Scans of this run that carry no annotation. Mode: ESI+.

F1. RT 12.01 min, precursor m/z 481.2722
141.170	40
149.030	39
165.091	41
226.958	44
228.230	65
229.236	56
256.261	94
289.189	45
436.477	40
441.297	100
442.302	65
478.498	48
479.251	54
479.534	67

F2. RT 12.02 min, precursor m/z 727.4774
226.952	4
685.438	100
686.443	61
687.447	8
688.443	6

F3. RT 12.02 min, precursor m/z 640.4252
136.115	100
199.094	44
226.954	54
273.263	45
283.268	91
310.319	51
362.919	53
406.915	45
553.278	50
569.256	50
569.315	70
637.404	71
638.405	59
638.684	98

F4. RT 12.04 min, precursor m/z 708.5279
383.170	4
439.235	29
440.241	9
495.304	100
496.306	26
497.311	8
551.370	52
552.369	26
553.382	10
607.436	24
608.440	7
663.505	53
664.506	36
665.517	7

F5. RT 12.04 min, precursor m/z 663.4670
158.974	14
226.967	43
247.232	14
362.951	13
383.169	30
439.233	25
440.237	14
495.302	100
496.309	24
497.314	16
551.370	20
607.437	38
608.435	17
661.425	19

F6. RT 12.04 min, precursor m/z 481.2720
158.982	34
175.046	28
209.053	31
232.148	40
257.285	77
265.988	29
287.169	30
307.131	29
326.367	34
425.299	30
441.327	100
442.327	40
478.348	38
479.307	34

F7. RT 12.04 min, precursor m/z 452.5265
166.100	92
171.867	80
212.153	90
270.323	82
313.114	86
314.973	78
315.189	76
345.193	90
384.212	76
387.277	82
419.283	84
421.727	100
450.276	88
450.322	76

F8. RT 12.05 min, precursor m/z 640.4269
136.127	22
155.079	22
226.968	36
271.138	26
328.229	23
401.969	35
403.966	23
436.978	22
543.337	24
569.362	100
570.385	24
575.430	23
637.425	26
638.603	23

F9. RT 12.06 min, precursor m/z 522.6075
159.011	28
173.135	27
227.027	34
298.333	28
320.963	38
377.299	30
385.373	30
388.978	29
455.436	28
456.465	34
480.660	100
481.666	38
519.999	52
520.746	44

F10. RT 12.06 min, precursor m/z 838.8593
159.015	12
173.133	100
176.195	11
227.023	75
228.024	9
295.041	9
363.043	15
431.055	33
567.069	40
584.446	9
635.087	11
703.096	23
771.084	13
771.729	11

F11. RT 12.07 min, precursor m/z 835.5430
173.134	100
174.137	8
174.184	5
176.196	6
227.025	28
363.043	8
431.046	8
567.067	6
635.090	5
703.085	11
771.728	5
772.736	4
833.735	6
833.887	5

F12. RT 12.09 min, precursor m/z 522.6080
184.981	41
219.035	43
227.060	42
283.314	52
319.737	60
437.407	47
478.767	46
480.754	100
480.819	43
481.751	59
505.558	40
518.568	40
520.830	80
521.046	64

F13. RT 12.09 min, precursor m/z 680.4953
383.330	10
439.421	29
440.423	8
495.510	100
496.514	44
497.515	8
551.602	45
552.601	20
597.624	7
607.690	14
663.782	98
664.786	50
665.789	14
666.782	5

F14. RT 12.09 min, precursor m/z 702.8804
159.042	37
227.064	38
295.084	9
363.104	29
431.127	36
439.417	47
495.511	100
499.153	17
500.152	9
551.601	46
567.165	14
607.686	24
663.781	62
699.739	10

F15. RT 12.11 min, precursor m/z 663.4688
227.061	12
363.112	8
383.328	20
385.341	7
439.421	65
440.424	19
495.510	100
496.517	33
497.513	9
551.605	24
552.603	16
553.601	9
607.692	32
608.693	18

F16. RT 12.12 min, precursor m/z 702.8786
159.043	33
227.063	68
340.850	9
363.109	19
402.140	11
431.126	86
439.422	13
495.512	100
499.147	21
551.600	56
567.168	17
607.684	15
647.644	9
663.784	47

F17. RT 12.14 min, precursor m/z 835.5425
159.003	10
173.121	100
174.125	7
227.008	35
295.012	5
363.015	10
431.019	7
499.026	6
567.028	9
635.032	6
686.606	5
703.043	12
771.674	5
833.759	5

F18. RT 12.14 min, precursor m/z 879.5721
215.141	5
215.174	5
217.159	100
218.163	14
227.007	12
240.025	4
266.028	8
431.013	5
815.716	4

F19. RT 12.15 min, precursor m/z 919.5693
159.001	14
171.097	9
227.006	49
255.180	11
255.253	9
257.163	100
258.168	24
259.141	20
259.241	9
261.197	19
271.051	10
329.344	12
685.627	10
687.622	11

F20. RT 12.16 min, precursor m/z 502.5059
184.932	27
198.044	23
227.008	88
228.011	22
233.040	34
251.020	22
299.004	24
320.944	36
364.013	23
365.017	33
388.942	24
437.090	28
437.343	100
459.330	29

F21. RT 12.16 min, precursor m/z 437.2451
184.931	64
189.033	65
198.024	79
301.052	61
301.256	70
304.967	74
348.335	67
349.257	88
368.379	71
371.273	67
379.093	71
397.333	65
434.829	64
435.389	100

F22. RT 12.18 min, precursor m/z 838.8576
159.002	20
173.121	16
227.008	100
266.027	8
295.006	8
363.019	14
431.022	17
470.048	8
567.030	17
635.040	19
703.041	21
704.019	9
771.047	9
771.689	8

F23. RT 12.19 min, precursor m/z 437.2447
142.101	72
185.940	68
195.149	63
233.052	62
301.246	100
379.302	62
395.304	69
395.407	49
398.325	58
417.375	59
434.235	59
434.316	80
434.854	65
435.331	63

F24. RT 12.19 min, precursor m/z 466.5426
107.995	29
130.015	27
227.008	53
266.027	35
363.005	27
377.304	27
401.326	56
433.352	28
441.399	25
462.810	25
463.398	100
463.897	57
464.301	25
464.415	50

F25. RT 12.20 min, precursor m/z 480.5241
129.983	15
144.136	15
158.161	15
228.229	100
229.235	24
256.262	90
284.295	24
370.791	15
399.272	16
441.294	54
442.300	42
478.282	22
478.321	19
478.525	40

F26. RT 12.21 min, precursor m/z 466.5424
220.085	33
226.950	73
227.983	31
265.965	49
296.328	30
346.217	34
396.172	31
428.288	34
463.299	72
463.776	100
464.181	43
464.308	90
464.511	49
464.780	32

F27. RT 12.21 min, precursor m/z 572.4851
165.016	18
233.190	23
235.182	24
276.151	18
301.171	18
377.142	19
441.282	20
499.276	19
511.311	22
530.521	24
569.311	100
569.495	18
570.320	88
570.559	23

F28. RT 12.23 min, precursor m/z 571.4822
94.063	12
226.950	11
265.959	10
291.875	6
294.936	9
333.945	7
416.302	6
436.962	6
502.487	24
530.516	10
531.529	9
537.393	7
568.484	7
569.309	100

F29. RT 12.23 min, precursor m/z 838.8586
158.963	17
173.075	16
216.924	11
226.947	100
291.191	9
294.932	15
362.922	33
430.906	23
566.886	44
583.233	12
634.872	31
671.454	9
702.862	33
771.477	17

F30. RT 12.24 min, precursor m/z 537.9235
147.061	49
158.965	28
226.947	48
265.961	100
281.047	34
299.055	42
401.933	52
492.543	59
493.544	28
503.101	40
521.155	26
535.320	65
536.174	30
536.324	51

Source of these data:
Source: Cyanobacteria
Instrument: maXis
Preparation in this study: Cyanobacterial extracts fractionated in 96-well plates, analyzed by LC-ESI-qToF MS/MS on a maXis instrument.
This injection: method: LC-ESI-qToF MS/MS, maXis
Data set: Cyanobacteria
Accession: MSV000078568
